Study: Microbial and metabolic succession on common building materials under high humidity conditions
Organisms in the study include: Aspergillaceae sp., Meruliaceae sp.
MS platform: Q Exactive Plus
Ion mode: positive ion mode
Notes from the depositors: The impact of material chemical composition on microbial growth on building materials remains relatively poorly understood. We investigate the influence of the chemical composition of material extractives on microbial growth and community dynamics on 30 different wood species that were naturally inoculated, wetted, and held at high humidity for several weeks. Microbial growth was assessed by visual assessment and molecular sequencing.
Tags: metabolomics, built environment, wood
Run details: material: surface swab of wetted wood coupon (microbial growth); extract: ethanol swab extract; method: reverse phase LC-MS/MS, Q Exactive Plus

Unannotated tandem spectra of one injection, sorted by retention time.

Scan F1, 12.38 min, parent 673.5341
75.026: 100
93.036: 5
117.073: 31
286.219: 23
304.230: 10
328.266: 8

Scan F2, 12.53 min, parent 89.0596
53.072: 44
70.065: 100
72.044: 94
72.081: 47

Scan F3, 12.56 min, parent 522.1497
73.047: 15
149.045: 53
221.085: 12
281.051: 100
282.052: 11
283.031: 4
299.061: 41
341.018: 4
344.977: 15

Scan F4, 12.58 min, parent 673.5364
75.026: 100
93.037: 6
117.073: 32
286.220: 22
304.228: 10
328.266: 7

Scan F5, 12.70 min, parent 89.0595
70.065: 100

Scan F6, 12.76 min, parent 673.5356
75.026: 100
89.042: 3
93.037: 7
117.073: 31
286.219: 20
304.229: 8
328.266: 9

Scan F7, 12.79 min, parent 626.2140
73.047: 100
91.057: 8
149.045: 25
178.164: 6
209.011: 7
221.084: 11
223.063: 74
225.043: 40
268.978: 39
281.051: 67
282.052: 6
285.009: 76
299.028: 6
299.061: 44
341.018: 46
355.070: 99
356.070: 8
359.028: 10

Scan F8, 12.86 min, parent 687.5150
75.026: 100
89.042: 4
93.036: 4
117.073: 31
243.016: 3
283.023: 3
286.219: 13
328.265: 3

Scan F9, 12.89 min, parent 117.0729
58.065: 10
59.049: 10
74.096: 11
75.026: 100

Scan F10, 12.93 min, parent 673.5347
75.026: 100
93.037: 6
117.073: 31
286.219: 24
304.230: 10
328.266: 8

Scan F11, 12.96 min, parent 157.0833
54.772: 2
66.213: 1
73.490: 1
74.333: 2
77.542: 2
79.310: 2
100.259: 2
143.215: 2
157.083: 100

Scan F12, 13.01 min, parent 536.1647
73.047: 20
149.045: 60
167.055: 5
221.084: 15
223.063: 9
225.043: 5
281.051: 100
282.051: 9
299.061: 45
326.964: 7
341.018: 6
344.975: 14
415.035: 5

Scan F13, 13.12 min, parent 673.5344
75.026: 100
76.025: 4
93.037: 7
117.073: 33
286.219: 21
304.230: 10
328.265: 8

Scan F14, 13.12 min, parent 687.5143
51.002: 3
73.047: 5
73.994: 4
75.026: 100
78.042: 3
117.073: 33
126.071: 4
226.181: 5
250.984: 5
280.142: 4
286.220: 19
297.201: 4
417.680: 4
528.567: 5
637.488: 4

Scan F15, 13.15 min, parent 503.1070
69.998: 3
73.047: 38
149.045: 100
157.084: 5
167.055: 7
171.937: 3
221.084: 21
239.094: 5
272.780: 3
281.050: 89
282.050: 13
299.061: 38
326.965: 5
344.976: 22
450.476: 4

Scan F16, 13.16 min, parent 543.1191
146.887: 1
149.045: 2
151.041: 4
152.044: 1
153.038: 1
283.048: 6
284.051: 6
285.047: 8
286.047: 2
301.059: 4
302.061: 1
303.058: 7
344.824: 1
348.975: 2
363.023: 1
390.689: 1
421.033: 2
543.118: 100

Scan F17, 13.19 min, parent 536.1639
73.047: 22
147.065: 4
149.045: 64
167.055: 5
221.084: 16
223.063: 9
225.042: 4
281.051: 100
282.051: 13
299.061: 46
300.062: 6
326.965: 9
341.017: 8
344.975: 11
359.028: 3
415.037: 3

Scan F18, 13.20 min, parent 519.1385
73.047: 38
91.057: 3
149.045: 73
167.055: 9
221.084: 15
223.064: 5
225.043: 7
239.095: 3
265.019: 3
281.051: 100
282.051: 10
283.030: 4
299.061: 47
300.062: 5
326.965: 8
341.017: 5
344.976: 16

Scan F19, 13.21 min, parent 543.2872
104.940: 9
149.045: 41
150.045: 10
151.042: 53
152.043: 12
170.029: 12
278.799: 10
283.049: 89
284.049: 55
285.046: 100
286.049: 19
287.048: 14
301.059: 24
302.060: 12
303.057: 72
348.972: 11
421.027: 14

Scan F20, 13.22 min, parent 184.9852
69.045: 23
75.026: 26
99.969: 3
143.063: 62
167.100: 100
169.079: 5

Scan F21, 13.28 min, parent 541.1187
73.047: 36
75.043: 11
149.045: 67
150.045: 26
151.041: 53
223.082: 18
281.051: 28
282.051: 30
283.049: 100
284.048: 54
285.046: 50
299.061: 10
300.063: 14
301.059: 53
302.060: 30
303.057: 24
346.972: 13
348.972: 13

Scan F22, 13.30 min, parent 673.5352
75.026: 100
93.036: 6
117.073: 29
286.219: 23
304.230: 8
328.267: 11

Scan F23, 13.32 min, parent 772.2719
73.047: 17
149.045: 70
163.061: 4
167.055: 9
209.012: 15
221.084: 100
222.087: 10
225.043: 54
227.022: 13
239.094: 23
281.051: 27
295.102: 5
299.062: 13
328.265: 11
360.238: 39
361.242: 16
545.673: 3
644.781: 3

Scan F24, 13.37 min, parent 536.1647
73.047: 20
149.045: 61
167.055: 7
221.084: 15
223.063: 8
225.043: 5
281.051: 100
282.051: 10
299.061: 47
300.061: 5
326.965: 7
341.017: 7
344.975: 13
359.027: 4
415.037: 3

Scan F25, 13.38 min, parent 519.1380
58.888: 4
68.041: 5
73.047: 38
79.951: 5
80.038: 6
149.045: 67
167.055: 8
186.965: 5
221.084: 8
281.050: 100
299.062: 59
314.789: 7
344.977: 9

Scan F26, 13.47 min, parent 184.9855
69.045: 30
75.026: 28
143.063: 67
167.100: 100
168.102: 3
169.079: 11

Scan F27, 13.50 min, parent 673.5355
75.026: 100
93.036: 7
117.073: 32
286.219: 19
304.229: 8
328.266: 7

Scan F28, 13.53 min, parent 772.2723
73.047: 14
75.026: 3
149.045: 57
167.055: 8
209.012: 12
221.062: 4
221.084: 100
222.085: 8
225.042: 44
227.022: 13
239.094: 21
281.050: 26
286.220: 4
295.104: 7
299.061: 17
328.265: 8
360.237: 45
361.239: 11

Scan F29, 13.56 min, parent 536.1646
73.047: 21
149.045: 63
167.056: 7
221.083: 13
223.064: 8
281.050: 100
282.051: 7
299.061: 47
326.966: 8
341.017: 7
344.975: 14

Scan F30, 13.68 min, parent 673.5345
75.026: 100
93.036: 7
117.073: 29
286.218: 17
304.229: 8
328.266: 6

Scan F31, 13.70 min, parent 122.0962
52.890: 3
53.117: 2
53.476: 3
53.731: 2
56.760: 3
62.929: 3
65.506: 2
68.148: 3
82.273: 2
102.489: 3
103.955: 4
122.096: 100

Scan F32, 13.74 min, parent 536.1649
73.047: 19
75.026: 4
149.045: 54
151.935: 4
167.056: 4
221.084: 8
223.064: 14
259.083: 4
281.051: 100
282.053: 6
299.061: 59
326.968: 4
334.852: 4
341.019: 4
344.978: 14

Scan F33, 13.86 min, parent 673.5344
75.026: 100
89.042: 4
93.037: 7
117.073: 28
286.219: 22
304.230: 9
328.266: 10

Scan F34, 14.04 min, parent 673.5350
75.026: 100
93.036: 5
117.073: 34
286.219: 20
304.229: 9
328.266: 8

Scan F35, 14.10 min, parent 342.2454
75.026: 100
109.129: 7
117.073: 10
222.221: 7
245.080: 8
301.140: 99

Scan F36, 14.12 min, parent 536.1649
54.063: 4
73.047: 26
117.065: 5
149.045: 54
209.067: 7
217.228: 7
221.085: 9
223.063: 9
246.963: 6
281.051: 100
295.994: 6
299.061: 43
344.976: 26

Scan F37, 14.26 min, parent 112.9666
71.940: 52
72.937: 27
73.065: 29
79.054: 30
79.996: 64
89.001: 100
90.000: 30

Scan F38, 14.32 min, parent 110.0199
56.965: 12
61.007: 8
68.994: 11
70.012: 10
71.940: 39
72.937: 40
74.937: 7
77.999: 52
78.999: 74
82.996: 14
83.997: 12
87.004: 41
88.004: 100
90.947: 10
95.012: 7
97.009: 7
97.953: 9
98.961: 18

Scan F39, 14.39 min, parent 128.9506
71.940: 8
76.001: 4
77.001: 6
85.007: 8
86.006: 3
89.008: 4
89.060: 4
98.013: 5
109.969: 8
111.968: 41
112.967: 100
125.983: 3
126.982: 7

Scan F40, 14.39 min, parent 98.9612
56.965: 100
61.007: 33
68.077: 7
70.012: 11
72.937: 19
77.999: 9
78.999: 19
80.093: 8
88.004: 10

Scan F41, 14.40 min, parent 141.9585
56.965: 9
61.007: 85
70.012: 100
77.020: 5
79.018: 36
86.025: 4

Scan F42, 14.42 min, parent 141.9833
56.965: 8
61.007: 84
70.013: 100
77.020: 5
79.018: 36
86.026: 4

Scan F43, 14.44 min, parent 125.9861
56.965: 5
64.955: 5
65.002: 5
67.054: 4
67.935: 9
74.007: 6
79.054: 5
81.070: 9
84.937: 7
84.959: 100
85.945: 5
108.961: 22

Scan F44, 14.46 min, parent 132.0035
72.937: 6
75.026: 5
78.999: 37
79.997: 19
83.997: 7
84.994: 4
86.007: 3
88.004: 45
89.002: 21
95.012: 4
97.009: 3
98.961: 8
100.957: 4
113.964: 24
114.965: 6
115.964: 100
117.959: 49
129.980: 4

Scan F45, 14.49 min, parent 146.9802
64.927: 15
100.076: 7
105.954: 100
106.004: 11
122.019: 3
123.964: 34
124.015: 37
133.960: 5
138.031: 3
146.980: 3

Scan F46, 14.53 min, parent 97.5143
56.050: 54
56.922: 18
56.965: 100
66.039: 18
72.937: 98
77.999: 38
78.047: 19
90.948: 26

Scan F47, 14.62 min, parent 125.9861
56.965: 9
67.935: 15
74.007: 5
81.070: 12
84.937: 8
84.960: 100
85.945: 4
108.961: 10
109.065: 3
113.963: 10

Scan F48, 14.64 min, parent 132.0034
70.013: 5
72.937: 46
73.065: 5
75.026: 10
77.999: 5
78.999: 38
79.996: 19
83.997: 6
88.004: 47
89.002: 23
90.947: 5
98.961: 8
100.956: 4
113.963: 81
114.966: 14
115.964: 100
117.959: 49
127.979: 5

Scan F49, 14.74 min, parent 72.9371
64.803: 100
65.058: 84
66.617: 95
67.524: 91

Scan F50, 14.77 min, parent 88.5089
56.965: 15
61.028: 38
70.065: 100
72.044: 57

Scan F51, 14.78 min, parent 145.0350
62.929: 16
63.004: 6
72.009: 8
84.959: 10
100.075: 7
103.955: 100
104.008: 51
121.966: 32
122.019: 44
131.962: 6
136.035: 4

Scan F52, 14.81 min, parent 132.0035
70.013: 5
72.937: 57
73.065: 6
75.026: 10
77.999: 4
78.999: 37
79.997: 16
83.997: 5
87.004: 5
88.004: 42
89.002: 22
90.948: 5
98.961: 7
113.964: 100
114.966: 17
115.964: 90
117.959: 39
127.979: 7

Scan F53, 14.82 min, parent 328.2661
75.026: 69
93.036: 3
98.984: 61
117.073: 6
172.862: 5
190.872: 32
208.883: 25
218.867: 47
236.877: 30
246.837: 4
246.862: 100
264.872: 33
286.217: 9

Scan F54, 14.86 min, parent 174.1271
84.959: 8
104.009: 23
113.964: 11
122.019: 18
130.966: 15
132.003: 100
133.007: 11
133.927: 11
150.014: 12
174.128: 14

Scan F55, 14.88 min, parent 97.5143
56.049: 37
56.965: 85
57.029: 18
72.937: 100
77.999: 39
87.004: 44

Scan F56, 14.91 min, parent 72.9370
50.789: 51
55.054: 100
61.963: 52
64.138: 50

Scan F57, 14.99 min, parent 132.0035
70.012: 5
72.937: 70
73.065: 8
75.026: 10
77.999: 5
78.999: 36
79.997: 17
83.997: 6
88.004: 54
89.002: 26
90.947: 5
95.012: 5
98.961: 7
113.964: 100
114.966: 16
115.964: 93
117.959: 46
127.979: 6
